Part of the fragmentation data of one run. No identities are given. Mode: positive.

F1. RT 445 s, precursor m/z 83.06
- TOP, >50%: 83.0610
- LOW, <5%: 77.9997

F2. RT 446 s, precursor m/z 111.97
- TOP, >50%: 89.0025
- HIGH, 20-50%: 98.0078
- MID, 5-20%: 88.9529 88.0048

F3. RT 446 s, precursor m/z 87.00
- TOP, >50%: 85.0072 77.9994 77.9079

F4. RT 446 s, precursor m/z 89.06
- TOP, >50%: 87.0047
- HIGH, 20-50%: 77.9995
- LOW, <5%: 86.0069

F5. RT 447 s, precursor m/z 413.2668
- TOP, >50%: 413.2646 301.1409
- HIGH, 20-50%: 189.0168
- MID, 5-20%: 134.0046 75.0826

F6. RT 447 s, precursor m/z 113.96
- TOP, >50%: 90.9483
- MID, 5-20%: 108.9588 96.0813 91.0583 91.0012

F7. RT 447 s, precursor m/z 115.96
- TOP, >50%: 93.0373 92.9487 75.0268
- MID, 5-20%: 98.0684 88.0764

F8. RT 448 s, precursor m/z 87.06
- TOP, >50%: 85.0075
- HIGH, 20-50%: 79.9506

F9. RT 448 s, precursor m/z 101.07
- TOP, >50%: 83.0498
- HIGH, 20-50%: 101.0715 89.0026
- MID, 5-20%: 99.0067 98.0078 90.0011 84.0895

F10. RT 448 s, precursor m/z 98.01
- TOP, >50%: 87.0047
- HIGH, 20-50%: 77.9994
- MID, 5-20%: 96.0100 90.9483

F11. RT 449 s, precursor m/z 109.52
- TOP, >50%: 87.0047
- HIGH, 20-50%: 77.9995
- MID, 5-20%: 96.0100 86.0070

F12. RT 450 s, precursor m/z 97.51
- TOP, >50%: 86.0071
- HIGH, 20-50%: 77.0017
- MID, 5-20%: 90.9487 84.0034 79.0551

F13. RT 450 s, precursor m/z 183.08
- TOP, >50%: 113.9641 105.0340
- HIGH, 20-50%: 183.0807 141.9588
- MID, 5-20%: 177.9566 159.9693 155.9747 131.9745 90.9484
- LOW, <5%: 85.1020

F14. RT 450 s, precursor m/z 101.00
- TOP, >50%: 89.0026 83.0498
- HIGH, 20-50%: 98.0078
- MID, 5-20%: 90.0014
- LOW, <5%: 84.0895 79.9973

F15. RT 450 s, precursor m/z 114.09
- TOP, >50%: 114.0918 90.9483
- MID, 5-20%: 108.9586 79.0549
- LOW, <5%: 91.0579

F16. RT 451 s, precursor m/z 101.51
- TOP, >50%: 90.0014 83.0498
- HIGH, 20-50%: 99.0066
- MID, 5-20%: 84.0897

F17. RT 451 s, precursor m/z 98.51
- TOP, >50%: 87.0047
- MID, 5-20%: 96.0100 90.9484 81.0706 77.9993

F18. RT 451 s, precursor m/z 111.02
- TOP, >50%: 88.0049
- HIGH, 20-50%: 97.0101
- LOW, <5%: 87.0047

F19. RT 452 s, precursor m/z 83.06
- TOP, >50%: 83.0611 83.0499
- LOW, <5%: 83.0864

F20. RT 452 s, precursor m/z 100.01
- TOP, >50%: 89.0026 88.0049 83.0862
- HIGH, 20-50%: 98.0079 97.0101
- MID, 5-20%: 82.0739 78.9996

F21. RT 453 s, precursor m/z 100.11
- TOP, >50%: 89.0026 83.0863
- HIGH, 20-50%: 100.1127 98.0079 88.0050
- MID, 5-20%: 97.0102

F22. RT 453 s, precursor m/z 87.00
- TOP, >50%: 77.9995

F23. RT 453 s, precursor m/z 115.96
- TOP, >50%: 93.0372 92.9488 75.0268
- MID, 5-20%: 98.0689 89.0018 88.0763

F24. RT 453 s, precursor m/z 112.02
- TOP, >50%: 89.0026
- HIGH, 20-50%: 98.0078
- MID, 5-20%: 88.0049
- LOW, <5%: 88.9530 79.9973

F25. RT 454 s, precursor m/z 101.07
- TOP, >50%: 89.0025 83.0498
- HIGH, 20-50%: 101.0714 98.0077
- MID, 5-20%: 99.0066 90.0014 84.0894

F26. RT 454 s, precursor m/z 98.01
- TOP, >50%: 87.0047
- MID, 5-20%: 90.9485 86.0068 77.9993

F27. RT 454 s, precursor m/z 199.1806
- TOP, >50%: 199.1810 111.1172 100.0763
- MID, 5-20%: 107.0859 97.1016 83.0862 81.0707

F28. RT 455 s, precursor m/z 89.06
- TOP, >50%: 87.0047
- HIGH, 20-50%: 77.9995

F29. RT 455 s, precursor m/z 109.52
- TOP, >50%: 87.0047
- HIGH, 20-50%: 77.9995
- MID, 5-20%: 96.0100
- LOW, <5%: 86.0070

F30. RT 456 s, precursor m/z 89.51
- TOP, >50%: 87.0047
- MID, 5-20%: 77.9994 75.4968

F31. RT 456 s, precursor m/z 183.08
- TOP, >50%: 113.9641 105.0340
- HIGH, 20-50%: 183.0807 141.9589
- MID, 5-20%: 177.9566 159.9695 155.9750 131.9745 97.9694
- LOW, <5%: 90.9485

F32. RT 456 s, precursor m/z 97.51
- TOP, >50%: 86.0070
- HIGH, 20-50%: 77.0018
- MID, 5-20%: 88.9529 79.0552
- LOW, <5%: 94.9415

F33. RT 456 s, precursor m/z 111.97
- TOP, >50%: 89.0026
- HIGH, 20-50%: 98.0078
- MID, 5-20%: 88.0049 79.9973
- LOW, <5%: 88.9530

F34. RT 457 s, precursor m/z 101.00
- TOP, >50%: 89.0026 83.0498
- HIGH, 20-50%: 98.0078
- MID, 5-20%: 99.0066 90.0013 84.0896

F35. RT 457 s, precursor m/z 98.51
- TOP, >50%: 87.0047
- HIGH, 20-50%: 77.9995
- MID, 5-20%: 96.0099 90.9485 81.0706

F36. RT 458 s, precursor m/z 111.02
- TOP, >50%: 88.0049
- HIGH, 20-50%: 97.0101
- LOW, <5%: 78.9995

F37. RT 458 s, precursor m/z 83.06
- TOP, >50%: 83.0610
- LOW, <5%: 77.3113 75.4967

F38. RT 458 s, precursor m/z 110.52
- TOP, >50%: 88.0049 87.0047
- HIGH, 20-50%: 97.0101 77.9994
- MID, 5-20%: 96.0098
- LOW, <5%: 78.9996

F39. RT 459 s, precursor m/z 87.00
- TOP, >50%: 87.0559 87.0447
- HIGH, 20-50%: 87.0924 87.0047
- MID, 5-20%: 87.0811

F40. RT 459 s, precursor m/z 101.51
- TOP, >50%: 83.0498
- HIGH, 20-50%: 90.0015
- MID, 5-20%: 99.0065 84.0894
- LOW, <5%: 89.0028

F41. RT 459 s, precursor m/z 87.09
- TOP, >50%: 87.0924
- HIGH, 20-50%: 85.0077

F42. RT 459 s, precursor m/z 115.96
- TOP, >50%: 93.0372 92.9486 75.0269
- MID, 5-20%: 110.9592 88.0763
- LOW, <5%: 107.9672 98.0685

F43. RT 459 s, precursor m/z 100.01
- TOP, >50%: 89.0026 88.0049 83.0862
- HIGH, 20-50%: 98.0078 97.0101
- MID, 5-20%: 82.0740

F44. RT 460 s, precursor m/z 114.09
- TOP, >50%: 114.0918 90.9483
- MID, 5-20%: 108.9588 79.0549
- LOW, <5%: 96.0814 91.0580 91.0014

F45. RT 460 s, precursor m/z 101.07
- TOP, >50%: 101.0715 83.0499
- HIGH, 20-50%: 98.0079 89.0026
- MID, 5-20%: 99.0067 90.0015 84.0896

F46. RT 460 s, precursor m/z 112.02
- TOP, >50%: 89.0026
- HIGH, 20-50%: 98.0079
- MID, 5-20%: 88.0048
- LOW, <5%: 88.9530

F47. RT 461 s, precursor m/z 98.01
- TOP, >50%: 87.0047
- HIGH, 20-50%: 77.9994
- MID, 5-20%: 96.0098 90.9484

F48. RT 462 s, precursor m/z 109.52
- TOP, >50%: 87.0047
- HIGH, 20-50%: 77.9995
- MID, 5-20%: 86.0070
- LOW, <5%: 96.0099

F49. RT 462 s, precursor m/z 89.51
- TOP, >50%: 87.0047
- MID, 5-20%: 77.9994

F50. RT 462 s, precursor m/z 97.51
- TOP, >50%: 86.0070
- HIGH, 20-50%: 77.0019
- MID, 5-20%: 95.0122 88.9531 79.0549

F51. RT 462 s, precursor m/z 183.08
- TOP, >50%: 113.9641 105.0340
- HIGH, 20-50%: 183.0807
- MID, 5-20%: 177.9565 159.9691 155.9751 141.9588 131.9746

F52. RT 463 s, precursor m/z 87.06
- TOP, >50%: 87.0924 87.0561 87.0448
- MID, 5-20%: 87.0048

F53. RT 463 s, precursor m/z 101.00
- TOP, >50%: 89.0026 83.0498
- HIGH, 20-50%: 98.0077
- MID, 5-20%: 90.0013 84.0897

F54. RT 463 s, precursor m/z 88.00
- TOP, >50%: 86.0070
- HIGH, 20-50%: 77.0019

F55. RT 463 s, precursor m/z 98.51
- TOP, >50%: 87.0047
- MID, 5-20%: 90.9483 81.0705 77.9995
- LOW, <5%: 96.0101

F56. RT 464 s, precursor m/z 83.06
- TOP, >50%: 83.0611
- LOW, <5%: 79.4968

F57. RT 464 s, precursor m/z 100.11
- TOP, >50%: 89.0026 83.0862
- HIGH, 20-50%: 100.1126 98.0078 88.0049
- MID, 5-20%: 97.0101
- LOW, <5%: 82.0740

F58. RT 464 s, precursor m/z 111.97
- TOP, >50%: 89.0026
- HIGH, 20-50%: 98.0078
- MID, 5-20%: 88.0049
- LOW, <5%: 88.9529 79.9974

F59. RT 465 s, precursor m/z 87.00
- TOP, >50%: 85.0076 77.9992

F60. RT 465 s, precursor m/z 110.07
- TOP, >50%: 87.0047
- HIGH, 20-50%: 77.9994
- MID, 5-20%: 110.0717 96.0099

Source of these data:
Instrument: Q Exactive
Study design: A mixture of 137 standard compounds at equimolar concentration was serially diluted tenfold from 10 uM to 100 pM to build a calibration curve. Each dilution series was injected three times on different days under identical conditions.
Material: mixture of 137 standard compounds
Dose: 100 nM
Run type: standard
Method: Q Exactive
Title: 137 Standarts QE No Background
Accession: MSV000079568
